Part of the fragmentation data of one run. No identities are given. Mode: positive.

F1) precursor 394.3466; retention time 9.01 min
strong (>30%): 90.9781 161.0793 184.8896 213.0537 226.9518 252.1706 322.2750 370.9090 372.2004 394.3471

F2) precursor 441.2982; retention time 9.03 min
strong (>30%): 107.9674 109.1003 171.0043 175.0181 186.8925 232.9808 332.2869 381.1589 439.3543 441.3020

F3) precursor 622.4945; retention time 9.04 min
strong (>30%): 302.8194 324.1691 330.2679 395.3666 413.3721 414.3864 414.4576 415.2229 577.7886 606.7319

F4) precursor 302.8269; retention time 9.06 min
strong (>30%): 116.9743 134.8533 162.9110 198.9463 228.8694 240.2339 255.9252 261.8929 263.8908 279.9070

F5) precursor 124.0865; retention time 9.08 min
strong (>30%): 124.0873
weak (<5%): 93.9517

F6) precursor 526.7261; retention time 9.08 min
strong (>30%): 128.8955 184.8924 190.9002 282.6980 401.2659 402.7406 404.8739 487.3536 514.9810 524.4208

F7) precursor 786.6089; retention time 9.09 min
strong (>30%): 127.1545 173.1376 225.0750 244.2254 260.2368 353.2527 370.2434 420.7793 465.6637 491.2869

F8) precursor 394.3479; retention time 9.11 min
strong (>30%): 111.0841 158.9620 226.9514 239.1662 394.3424
medium (5-30%): 223.8837 256.9569 355.7567 372.7339 374.7324

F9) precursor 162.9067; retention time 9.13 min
strong (>30%): 114.9557 122.0728 130.0241 146.0563 148.0984 151.9381 162.9068

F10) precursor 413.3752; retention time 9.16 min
strong (>30%): 147.1152 161.1372 277.8653 297.2735 311.8857 369.2529 386.7604 411.3189 411.4117 413.3737

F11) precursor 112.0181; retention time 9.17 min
strong (>30%): 97.0101 99.9664 100.9567 106.0150 109.0171 110.0117 112.0204

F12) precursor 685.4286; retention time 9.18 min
strong (>30%): 109.0630 157.1225 229.1553 266.1547 268.8533 350.9919 455.7090 502.2617 587.3132 685.4325

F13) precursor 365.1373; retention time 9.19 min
strong (>30%): 184.8866 290.9971 365.1390
medium (5-30%): 90.9770 158.9641 164.9652 226.9534 316.2827 345.8082 348.3303

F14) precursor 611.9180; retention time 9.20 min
strong (>30%): 226.9549 272.1971 274.1632 279.2923 281.7195 426.7335 447.1268 608.9676 609.9737 611.9212

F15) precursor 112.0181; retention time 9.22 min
strong (>30%): 89.0038 97.0093 98.0084 101.0105 103.9934 106.0367 109.0196 110.0098 110.0307
medium (5-30%): 100.9628

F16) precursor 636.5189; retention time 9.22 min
strong (>30%): 395.3668 583.4692
medium (5-30%): 171.1124 190.9010 226.9581 292.0327 352.8122 396.3688 413.3759 414.3807

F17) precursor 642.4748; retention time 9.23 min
strong (>30%): 82.9451 168.0359 208.8932 211.0906 231.2005 285.2207 363.1858 505.7614 511.4057 642.4709

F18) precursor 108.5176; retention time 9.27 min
strong (>30%): 98.0124 108.5200

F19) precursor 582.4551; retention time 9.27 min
strong (>30%): 161.0315 178.1222 184.9043 208.9161 269.1308 336.2929 423.4016 460.8590 516.6112 521.6434

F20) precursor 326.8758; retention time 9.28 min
strong (>30%): 90.9769 158.1035 220.8719 235.0370 239.9787 253.9133 256.8902 263.8880 280.9095 325.3196

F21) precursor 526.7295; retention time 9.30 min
strong (>30%): 141.1701 173.1557 180.1279 184.8879 215.0691 239.1689 241.2547 252.0914 312.7708 479.3654

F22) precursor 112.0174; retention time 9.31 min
strong (>30%): 88.9992 95.0532 98.0083 100.0101 109.0215 110.0186
medium (5-30%): 97.0111 99.0106 101.0106

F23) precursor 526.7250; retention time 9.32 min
strong (>30%): 172.0042 190.9028 226.9428 258.2490 264.2317 339.1494 382.3331 457.4421 507.4027
medium (5-30%): 191.8991

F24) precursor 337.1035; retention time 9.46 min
strong (>30%): 89.0573 151.0131 184.8908 187.1100 291.9404 300.8075 335.2153 337.1026
medium (5-30%): 242.8384 257.1128

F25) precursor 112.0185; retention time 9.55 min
strong (>30%): 100.0141 106.0161 107.0174 110.0222 112.0163
medium (5-30%): 98.1166

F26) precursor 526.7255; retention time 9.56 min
strong (>30%): 184.8869 190.9092 191.9021 208.9188 288.8342 342.7710 382.3439 388.8591 455.4206 506.4226

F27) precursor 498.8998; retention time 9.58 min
strong (>30%): 117.0907 152.0020 162.9093 190.1300 216.9249 284.8102 302.8266 352.8011 429.3188 430.9021

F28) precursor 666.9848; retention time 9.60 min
strong (>30%): 215.1512 217.9215 223.1527 243.1736 252.8722 301.2173 354.9363 361.2524 362.9207 584.4173

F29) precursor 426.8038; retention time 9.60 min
strong (>30%): 90.9769 107.9677 137.1301 155.0712 162.1358 190.9120 337.0590 359.8671 425.2540 425.2846

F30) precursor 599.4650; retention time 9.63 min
strong (>30%): 411.3634
medium (5-30%): 159.9727 197.1198 226.9552 296.8627 308.9579 317.9325 342.7873 412.3642 413.4509

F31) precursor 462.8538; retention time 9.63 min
strong (>30%): 90.9735 134.9989 158.9592 184.8941 226.9526 239.1508 244.9591 296.8627 324.1623 350.8133

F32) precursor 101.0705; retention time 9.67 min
strong (>30%): 100.0141 100.1195 101.0700

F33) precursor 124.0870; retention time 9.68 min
strong (>30%): 124.0871
medium (5-30%): 82.9433

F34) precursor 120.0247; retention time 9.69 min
strong (>30%): 99.5119 100.1634
medium (5-30%): 99.9864 105.0748

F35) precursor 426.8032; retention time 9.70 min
strong (>30%): 90.9730 132.9833 147.1179 186.1653 216.9659 260.8917 312.8349 397.2227 409.2782 425.2158

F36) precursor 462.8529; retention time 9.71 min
strong (>30%): 158.9687 226.9516
medium (5-30%): 98.9891 111.1199 227.9507 296.8552 377.2154 400.8048 421.3634 449.4384

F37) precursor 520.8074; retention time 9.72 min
strong (>30%): 90.9766 107.9719 133.0889 184.8941 189.0134 190.9043 252.8867 320.8855 357.0596 428.8518

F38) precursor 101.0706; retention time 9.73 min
strong (>30%): 101.0712
medium (5-30%): 79.5372

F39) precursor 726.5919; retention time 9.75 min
strong (>30%): 165.0930 216.9218 352.8157 375.1443 420.8772 508.3573 661.5414 709.6161 723.0112 724.5762

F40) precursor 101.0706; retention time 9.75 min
strong (>30%): 100.0735 101.0710

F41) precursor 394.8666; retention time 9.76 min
strong (>30%): 107.1014 111.1193 133.0997 139.9349 158.9631 190.9030 226.9511 287.2746 310.8993 315.2892

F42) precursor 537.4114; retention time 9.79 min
strong (>30%): 124.0862 206.8875 227.1252 240.9059 315.9041 478.2821 537.4090
medium (5-30%): 212.9054 243.9436 330.8387

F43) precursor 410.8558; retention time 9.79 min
strong (>30%): 147.1151 173.0536 216.9213 218.9227 226.9575 295.0871 306.8573 365.8074 391.3046 408.9956

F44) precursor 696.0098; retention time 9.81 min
strong (>30%): 173.1595 184.8967 272.1624 272.1952 273.2027 291.2212 362.9281 509.2453 685.0316 693.4551

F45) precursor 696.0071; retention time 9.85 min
strong (>30%): 97.0993 115.1135 158.0709 231.1962 243.1764 273.2029 328.7743 488.7803 687.8334 696.0023

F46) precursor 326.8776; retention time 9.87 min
strong (>30%): 90.9779 140.0697 158.9649 218.9224
medium (5-30%): 91.9815 162.9064 208.9134 267.0966 282.8957 325.2267

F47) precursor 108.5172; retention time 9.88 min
strong (>30%): 108.0876 108.5200

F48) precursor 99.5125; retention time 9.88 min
strong (>30%): 89.0031 97.5073

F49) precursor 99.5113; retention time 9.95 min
strong (>30%): 88.0050 88.0222 97.0092 97.0287 98.0095
medium (5-30%): 74.9392 79.9988 84.9962 89.0048 91.0950

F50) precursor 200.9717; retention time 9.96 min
strong (>30%): 113.9646 115.9634 127.8931 132.9602 141.9343 152.9641 167.0297 177.9552 184.9843 200.9735

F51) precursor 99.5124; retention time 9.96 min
strong (>30%): 88.0235 97.0107 97.0287
medium (5-30%): 74.9357 79.0187 82.0230 87.0025 88.0028 89.0020 98.0069

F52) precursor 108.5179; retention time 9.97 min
strong (>30%): 87.0026 90.9502 98.0126
medium (5-30%): 86.0034 89.9487 96.0053 97.9906 100.0101 104.0196 105.0114

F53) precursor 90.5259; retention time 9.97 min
strong (>30%): 79.0181 88.0237
medium (5-30%): 81.0118
weak (<5%): 89.0160

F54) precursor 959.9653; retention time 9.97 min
strong (>30%): 502.6759 959.9636
medium (5-30%): 220.9513 236.0434 247.9706 370.9128 669.6698 764.5247 792.7701 832.1315

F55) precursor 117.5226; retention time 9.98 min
strong (>30%): 104.9645 106.8816 107.0276 110.9499 113.9645 114.9513
medium (5-30%): 100.0260 107.1140

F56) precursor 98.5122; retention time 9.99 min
strong (>30%): 79.0170 87.0034 88.0233 96.0093
medium (5-30%): 74.9357 77.9995 78.9319 88.0034 90.9497 97.0098

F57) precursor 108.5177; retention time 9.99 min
strong (>30%): 87.0034 90.9485 96.0088 98.0140
medium (5-30%): 77.0028 86.0071 88.0209 95.0125 100.0665 107.0165

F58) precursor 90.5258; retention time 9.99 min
strong (>30%): 79.0175 88.0229
medium (5-30%): 79.0326 87.0019 88.0023 89.0216

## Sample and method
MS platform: maXis
Study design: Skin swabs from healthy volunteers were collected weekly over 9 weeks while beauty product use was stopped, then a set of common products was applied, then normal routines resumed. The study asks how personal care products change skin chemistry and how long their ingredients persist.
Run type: blank
Method: C18 positive ESI, maXis Q-TOF
Study: BP-Microbiome Skin samples 12 volunteers
Repository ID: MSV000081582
